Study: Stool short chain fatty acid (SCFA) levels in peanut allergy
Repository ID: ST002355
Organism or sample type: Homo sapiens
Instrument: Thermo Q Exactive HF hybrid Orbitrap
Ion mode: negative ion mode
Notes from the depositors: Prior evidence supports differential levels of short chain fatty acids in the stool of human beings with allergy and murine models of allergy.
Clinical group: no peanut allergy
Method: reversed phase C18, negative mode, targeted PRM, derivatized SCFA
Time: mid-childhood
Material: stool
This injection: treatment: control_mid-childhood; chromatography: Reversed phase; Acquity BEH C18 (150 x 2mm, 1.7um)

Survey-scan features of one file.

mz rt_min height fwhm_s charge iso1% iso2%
269.1391 10.32 1.5e4 5 - - -
425.1248 10.33 1.1e4 12 - - -
367.1459 10.33 1.0e4 46 - - -
363.8689 10.33 8.9e3 7 - - -
159.9379 10.33 7.6e3 16 - - -
457.1193 10.33 7.5e3 2 - - -
449.1038 10.33 6.4e3 2 - - -
455.1215 10.33 2.7e4 3 - - -
482.1403 10.33 1.1e4 2 - - -
414.1529 10.33 8.5e3 2 - - -
477.1059 10.33 6.7e3 2 - - -
413.1368 10.33 6.6e3 2 - - -
165.8932 10.33 1.2e4 7 - - -
379.9213 10.33 9.3e3 84 - - -
253.1440 10.33 8.0e3 7 - - -
187.8726 10.33 7.2e3 6 - - -
297.2412 10.34 2.4e4 4 - - -
315.1597 10.34 2.3e4 3 - - -
358.1408 10.34 1.9e4 11 - - -
341.1953 10.34 8.3e3 27 - - -
203.0555 10.34 8.1e3 6 - - -
168.8351 10.34 6.8e3 4 - - -
439.1402 10.34 6.3e3 9 - - -
322.9038 10.34 6.1e3 2 - - -
353.1424 10.34 2.4e4 11 - - -
386.1720 10.34 7.2e3 4 - - -
342.9470 10.34 6.7e3 17 - - -
156.0654 10.34 6.2e3 2 - - -
379.2333 10.35 6.5e3 7 - - -
261.9186 10.35 6.4e3 2 - - -
283.0853 10.35 6.4e3 10 - - -
320.8703 10.35 6.2e3 5 - - -
339.1808 10.35 1.3e4 4 - - -
327.2171 10.35 1.2e4 4 - - -
217.1438 10.35 7.9e3 7 - - -
241.1051 10.35 6.7e3 3 - - -
361.1652 10.36 9.9e3 4 - - -
394.1381 10.37 6.6e3 4 - - -
215.0506 10.37 1.8e4 5 - - -
315.8770 10.37 6.1e3 2 - - -
215.1645 10.38 2.0e4 5 - - -
199.1331 10.38 7.4e3 6 - - -
486.2353 10.38 7.0e3 2 - - -
216.8530 10.38 6.6e3 6 - - -
389.8913 10.38 6.6e3 10 - - -
245.1025 10.38 6.2e3 2 - - -
379.0792 10.38 1.2e4 3 - - -
394.8912 10.38 7.6e3 23 - - -
450.1176 10.38 6.8e3 8 - - -
223.9013 10.38 7.9e3 37 - - -
339.9085 10.38 6.4e3 3 - - -
244.9849 10.38 6.1e3 5 - - -
285.2067 10.39 7.7e3 2 - - -
309.8560 10.39 6.3e3 7 - - -
377.1400 10.39 8.9e3 11 - - -
430.8600 10.39 8.0e3 6 - - -
189.9201 10.40 7.5e3 9 - - -
196.9430 10.40 7.3e3 24 - - -
252.8831 10.40 6.9e3 2 - - -
345.9012 10.41 9.1e3 32 - - -
464.8779 10.41 9.0e3 42 - - -
218.9336 10.41 8.8e3 40 - - -
321.1527 10.41 6.8e3 3 - - -
180.8986 10.41 6.6e3 14 - - -
297.0625 10.42 2.2e4 9 - - -
372.1927 10.42 1.0e4 3 - - -
325.9006 10.42 7.9e3 3 - - -
159.1015 10.42 7.4e3 2 - - -
159.9807 10.42 6.8e3 5 - - -
329.2329 10.42 6.6e3 8 - - -
271.1911 10.43 7.5e3 6 - - -
463.1381 10.43 8.2e3 4 - - -
388.8908 10.43 7.0e3 10 - - -
311.1493 10.43 6.7e3 2 - - -
336.8555 10.43 6.5e3 7 - - -
299.1858 10.44 2.4e4 5 - - -
265.1419 10.44 9.1e3 2 - - -
351.2173 10.44 8.7e3 4 - - -
357.1906 10.44 8.5e3 14 - - -
168.9191 10.44 6.5e3 5 - - -
162.8923 10.44 6.4e3 2 - - -
342.8724 10.44 6.3e3 8 - - -
334.1202 10.44 2.4e4 4 - - -
423.1820 10.44 1.4e4 13 - - -
458.8612 10.44 6.2e3 8 - - -
221.0812 10.45 1.7e4 5 - - -
263.8890 10.45 8.6e3 28 - - -
398.8860 10.45 7.2e3 7 - - -
239.9345 10.45 6.2e3 7 - - -
174.9965 10.45 1.5e4 6 - - -
397.2226 10.45 1.3e4 4 - - -
283.1547 10.45 9.9e3 4 - - -
397.1156 10.45 8.2e3 3 - - -
447.1267 10.45 7.8e3 2 - - -
444.8905 10.45 7.4e3 14 - - -
297.0591 10.46 2.1e4 2 - - -
385.1687 10.47 2.2e4 11 - - -
329.0887 10.47 8.8e3 2 - - -
286.9695 10.47 7.4e3 3 - - -
287.2226 10.48 1.6e4 3 - - -
234.1575 10.48 7.8e3 5 - - -
187.9409 10.48 6.5e3 4 - - -
215.0506 10.49 6.5e3 6 - - -
323.1496 10.49 8.0e3 7 - - -
392.8693 10.49 7.7e3 6 - - -
299.1282 10.49 1.4e4 3 - - -
349.1652 10.50 1.0e4 3 - - -
441.1261 10.50 7.6e3 20 - - -
313.1749 10.50 1.0e4 22 - - -
385.8794 10.50 8.3e3 28 - - -
255.1056 10.50 6.9e3 8 - - -
359.1707 10.51 2.4e4 3 - - -
257.1754 10.51 7.8e3 10 - - -
174.9141 10.51 1.5e4 5 - - -
309.8561 10.51 7.6e3 13 - - -
383.1062 10.52 6.8e3 5 - - -
286.9695 10.52 6.3e3 4 - - -
461.1224 10.53 1.1e4 6 - - -
209.9346 10.53 6.9e3 7 - - -
426.8476 10.53 6.5e3 14 - - -
463.1381 10.53 6.2e3 4 - - -
370.1406 10.53 9.0e3 8 - - -
243.9556 10.53 7.1e3 14 - - -
219.9493 10.53 7.1e3 3 - - -
315.1541 10.54 2.3e4 2 - - -
174.9967 10.54 1.4e4 5 - - -
398.8860 10.54 8.0e3 5 - - -
377.1400 10.54 7.9e3 12 - - -
399.1373 10.54 7.3e3 4 - - -
369.9052 10.54 6.8e3 11 - - -
314.1676 10.54 6.7e3 7 - - -
247.8896 10.54 6.4e3 3 - - -
413.0727 10.55 9.6e3 2 - - -
239.1283 10.55 7.3e3 14 - - -
279.1057 10.55 6.8e3 15 - - -
398.1249 10.55 1.9e4 4 - - -
215.1645 10.55 1.4e4 4 - - -
476.0801 10.55 6.4e3 1 - - -
443.1052 10.56 2.6e4 4 - - -
369.1735 10.56 1.9e4 5 - - -
397.1514 10.56 1.2e4 2 - - -
337.2016 10.56 6.9e3 3 - - -
259.1910 10.56 6.8e3 3 - - -
274.9598 10.56 6.1e3 4 - - -
439.0934 10.56 1.3e4 4 - - -
159.9379 10.56 7.2e3 15 - - -
265.0303 10.56 6.1e3 2 - - -
453.0652 10.57 1.1e4 3 - - -
450.1257 10.57 1.1e4 4 - - -
457.1835 10.57 8.6e3 2 - - -
325.2896 10.57 7.8e3 5 - - -
179.9017 10.57 6.8e3 20 - - -
352.9116 10.57 6.6e3 2 - - -
316.8962 10.57 6.4e3 5 - - -
369.1561 10.58 1.6e4 3 - - -
356.1146 10.58 7.6e3 4 - - -
174.9137 10.58 1.6e4 11 - - -
320.9033 10.58 8.2e3 48 - - -
292.9866 10.58 6.2e3 8 - - -
315.1546 10.59 1.4e4 2 - - -
248.9090 10.59 8.2e3 24 - - -
430.8598 10.59 6.5e3 9 - - -
188.9506 10.59 6.2e3 3 - - -
372.1751 10.59 1.6e4 4 - - -
430.9278 10.59 6.3e3 17 - - -
305.1181 10.60 1.1e4 2 - - -
187.9408 10.60 7.0e3 3 - - -
286.9694 10.60 6.5e3 3 - - -
351.1234 10.61 2.1e4 3 - - -
270.0881 10.61 1.6e4 3 - - -
290.1969 10.61 1.4e4 8 - - -
174.0010 10.61 7.5e3 19 - - -
425.1249 10.61 7.3e3 9 - - -
395.1296 10.61 7.0e3 3 - - -
168.9191 10.61 6.5e3 3 - - -
174.9957 10.61 1.4e4 7 - - -
297.0467 10.61 1.4e4 3 - - -
368.0779 10.61 1.2e4 4 - - -
199.0967 10.61 9.3e3 6 - - -
296.1864 10.61 8.2e3 4 - - -
342.8724 10.61 6.6e3 3 - - -
266.9941 10.61 6.4e3 2 - - -
295.1158 10.61 7.5e3 2 - - -
388.8908 10.61 6.7e3 3 - - -
343.0561 10.61 6.4e3 1 - - -
187.8726 10.61 6.4e3 4 - - -
315.0573 10.62 1.4e4 2 - - -
247.8897 10.62 6.8e3 12 - - -
180.8986 10.62 6.7e3 4 - - -
369.9051 10.62 6.2e3 10 - - -
397.2226 10.62 2.6e4 3 - - -
419.0754 10.62 2.1e4 3 - - -
351.2173 10.62 1.2e4 4 - - -
413.0585 10.62 1.1e4 4 - - -
234.1574 10.62 7.9e3 2 - - -
287.2224 10.62 6.9e3 3 - - -
487.0628 10.62 6.4e3 2 - - -
341.0591 10.63 1.4e4 3 - - -
329.2328 10.63 8.6e3 11 - - -
363.8689 10.63 7.8e3 14 - - -
154.9950 10.63 7.7e3 5 - - -
244.1629 10.63 6.1e3 1 - - -
339.1808 10.63 2.1e4 4 - - -
262.1193 10.64 2.5e4 3 - - -
283.1547 10.64 1.3e4 3 - - -
285.1075 10.65 1.3e4 4 - - -
347.0993 10.65 1.3e4 3 - - -
450.1230 10.65 9.1e3 2 - - -
320.0803 10.65 7.1e3 2 - - -
409.1320 10.65 1.3e4 3 - - -
439.0906 10.65 8.5e3 2 - - -
168.9191 10.65 6.4e3 1 - - -
297.1164 10.65 6.1e3 5 - - -
345.1471 10.66 8.6e3 3 - - -
445.1438 10.66 8.4e3 7 - - -
185.0809 10.66 7.8e3 28 - - -
243.9556 10.66 7.0e3 5 - - -
162.0185 10.66 6.9e3 4 - - -
356.1148 10.66 6.3e3 1 - - -
377.1578 10.66 2.5e4 3 - - -
373.1000 10.66 6.5e3 1 - - -
261.1884 10.67 2.1e4 3 - - -
187.8726 10.68 6.8e3 2 - - -
288.8583 10.68 7.0e3 2 - - -
216.8530 10.68 6.9e3 8 - - -
325.0780 10.69 1.6e4 8 - - -
342.9471 10.69 7.4e3 3 - - -
271.1912 10.69 6.3e3 5 - - -
171.0264 10.69 9.1e3 20 - - -
444.8905 10.69 7.8e3 16 - - -
399.9195 10.69 6.3e3 2 - - -
285.2067 10.70 8.9e3 20 - - -
184.8947 10.70 7.0e3 8 - - -
219.9493 10.70 6.7e3 3 - - -
255.1506 10.71 1.3e4 3 - - -
201.0759 10.71 6.3e3 4 - - -
357.1550 10.71 2.0e4 4 - - -
244.9849 10.71 6.3e3 17 - - -
325.0811 10.71 2.2e4 3 - - -
208.0719 10.72 2.3e4 4 - - -
381.1345 10.72 2.1e4 3 - - -
218.0564 10.72 1.0e4 3 - - -
159.9807 10.72 7.7e3 25 - - -
385.9384 10.72 6.1e3 11 - - -
335.1470 10.72 1.1e4 3 - - -
209.9346 10.72 7.6e3 7 - - -
381.1521 10.73 7.5e3 3 - - -
344.1779 10.73 7.3e3 3 - - -
185.1173 10.73 9.0e3 6 - - -
432.8647 10.73 8.7e3 42 - - -
349.0075 10.74 1.2e4 3 - - -
215.1645 10.74 1.2e4 4 - - -
343.1852 10.74 8.9e3 11 - - -
318.9515 10.74 6.9e3 2 - - -
178.8143 10.74 6.8e3 8 - - -
265.0303 10.74 6.4e3 4 - - -
371.1238 10.74 6.3e3 5 - - -
374.9841 10.74 6.3e3 2 - - -
318.1067 10.74 2.1e4 3 - - -
347.0099 10.74 2.0e4 3 - - -
253.9031 10.74 8.5e3 25 - - -
360.8575 10.74 8.3e3 10 - - -
463.0292 10.74 7.0e3 3 - - -
193.9313 10.74 6.6e3 6 - - -
399.1373 10.75 8.0e3 13 - - -
345.2064 10.75 1.4e4 3 - - -
373.1491 10.75 8.5e3 3 - - -
368.0549 10.75 7.9e3 2 - - -
315.1807 10.76 1.1e4 3 - - -
338.1971 10.76 8.4e3 3 - - -
162.9113 10.76 7.0e3 13 - - -
305.9172 10.76 6.9e3 12 - - -
436.1004 10.76 1.2e4 2 - - -
370.1406 10.76 9.7e3 6 - - -
325.0776 10.77 2.8e4 3 - - -
439.1641 10.77 9.2e3 16 - - -
324.1718 10.77 6.6e3 2 - - -
280.9378 10.77 6.3e3 6 - - -
404.8428 10.77 6.3e3 4 - - -
283.1369 10.77 6.2e3 8 - - -
286.9694 10.77 6.2e3 1 - - -
379.1193 10.77 9.6e3 15 - - -
385.9384 10.77 8.1e3 3 - - -
201.0759 10.77 8.0e3 3 - - -
179.9017 10.77 6.6e3 10 - - -
325.2881 10.78 2.7e4 10 1 20 -
425.1613 10.78 1.4e4 4 - - -
377.2725 10.78 7.7e3 19 - - -
162.0185 10.78 6.9e3 6 - - -
174.0010 10.78 6.5e3 7 - - -
323.1498 10.79 2.6e4 4 1 19 -
215.0917 10.79 7.7e3 20 - - -
263.8890 10.79 7.5e3 5 - - -
482.2040 10.79 2.4e4 3 1 31 -
436.1984 10.79 8.7e3 2 - - -
217.9684 10.80 7.8e3 3 - - -
358.1771 10.80 2.4e4 5 - - -
277.9060 10.80 6.9e3 6 - - -
461.1225 10.80 6.5e3 6 - - -
327.1437 10.80 2.0e4 6 - - -
478.1487 10.80 8.1e3 14 - - -
180.9284 10.81 8.3e3 7 - - -
459.8838 10.81 8.1e3 6 - - -
425.1249 10.81 7.7e3 6 - - -
247.8896 10.81 6.2e3 2 - - -
184.8949 10.82 6.1e3 7 - - -
174.9135 10.82 1.5e4 7 - - -
280.9378 10.82 6.3e3 2 - - -
325.0784 10.83 2.8e4 8 - - -
325.1113 10.83 8.9e3 16 - - -
430.9276 10.83 7.1e3 2 - - -
394.1381 10.83 6.6e3 2 - - -
377.1398 10.83 6.3e3 5 - - -
200.1283 10.83 6.2e3 6 - - -
265.9101 10.83 6.1e3 3 - - -
343.0791 10.84 1.4e4 2 - - -
259.1910 10.84 7.3e3 2 - - -
210.0635 10.84 7.2e3 4 - - -
188.0343 10.84 7.0e3 1 - - -
272.0440 10.84 2.1e4 2 - - -
216.8530 10.84 8.6e3 9 - - -
430.8600 10.84 7.1e3 5 - - -
299.0627 10.84 2.2e4 3 - - -
259.8158 10.84 6.5e3 5 - - -
255.1207 10.85 1.4e4 3 - - -
266.9474 10.85 9.5e3 3 - - -
392.8693 10.85 7.0e3 5 - - -
299.1859 10.85 6.6e3 8 - - -
420.9064 10.85 6.6e3 2 - - -
458.8611 10.85 6.7e3 3 - - -
317.8300 10.85 6.4e3 4 - - -
351.1233 10.86 8.5e3 2 - - -
273.9180 10.86 8.0e3 4 - - -
229.1802 10.86 8.0e3 3 - - -
253.9031 10.86 8.0e3 5 - - -
278.1333 10.87 2.6e4 3 - - -
324.1390 10.87 2.2e4 3 - - -
356.2288 10.87 1.7e4 3 - - -
314.1104 10.87 1.4e4 2 - - -
239.1282 10.87 8.2e3 6 - - -
209.9345 10.87 6.7e3 7 - - -
327.2171 10.87 6.4e3 6 - - -
151.0388 10.87 6.2e3 3 - - -
271.1912 10.87 2.0e4 4 - - -
341.1289 10.87 1.6e4 3 - - -
243.9555 10.87 8.1e3 12 - - -
445.1128 10.87 6.3e3 13 - - -
360.8575 10.88 7.8e3 7 - - -
305.1964 10.88 6.9e3 3 - - -
175.8862 10.88 6.4e3 5 - - -
257.1754 10.88 9.2e3 9 - - -
170.9843 10.88 8.9e3 18 - - -
162.0185 10.88 8.3e3 7 - - -
181.9309 10.88 7.2e3 2 - - -
172.8292 10.88 7.1e3 2 - - -
293.1216 10.89 7.4e3 4 - - -
187.9409 10.89 6.8e3 3 - - -
297.0601 10.89 1.4e4 7 - - -
321.1201 10.89 7.8e3 2 - - -
482.2041 10.89 7.6e3 2 - - -
248.9089 10.89 6.2e3 4 - - -
343.1391 10.89 1.1e4 5 - - -
269.1390 10.89 6.6e3 5 - - -
414.1611 10.90 1.5e4 3 - - -
411.1647 10.90 7.5e3 8 - - -
275.1145 10.90 7.2e3 1 - - -
481.1451 10.90 1.8e4 3 - - -
408.1540 10.90 7.4e3 6 - - -
179.9016 10.90 6.9e3 5 - - -
357.3788 10.90 6.7e3 3 - - -
266.1451 10.91 7.9e3 2 - - -
174.0009 10.91 7.6e3 3 - - -
271.1548 10.91 6.4e3 4 - - -
333.1291 10.91 1.3e4 3 - - -
475.1282 10.91 6.2e3 2 - - -
247.8896 10.92 6.7e3 4 - - -
209.9346 10.92 6.1e3 4 - - -
219.9493 10.92 7.2e3 5 - - -
475.1378 10.93 7.9e3 8 - - -
273.9180 10.93 7.6e3 3 - - -
335.0515 10.94 2.6e4 4 - - -
297.2404 10.94 1.8e4 2 - - -
325.2846 10.94 1.6e4 1 - - -
360.8575 10.94 8.0e3 3 - - -
208.0719 10.94 7.6e3 3 - - -
188.9506 10.94 7.4e3 5 - - -
326.0833 10.94 6.4e3 4 - - -
255.1597 10.94 1.5e4 4 - - -
361.0629 10.94 8.2e3 2 - - -
162.9114 10.94 7.5e3 2 - - -
411.8541 10.94 6.5e3 3 - - -
174.9971 10.95 9.7e3 2 - - -
355.1394 10.95 7.8e3 3 - - -
286.9078 10.95 7.0e3 3 - - -
242.0333 10.96 1.1e4 3 - - -
269.1545 10.96 9.7e3 3 - - -
359.1496 10.96 7.6e3 3 - - -
213.1488 10.96 6.2e3 4 - - -
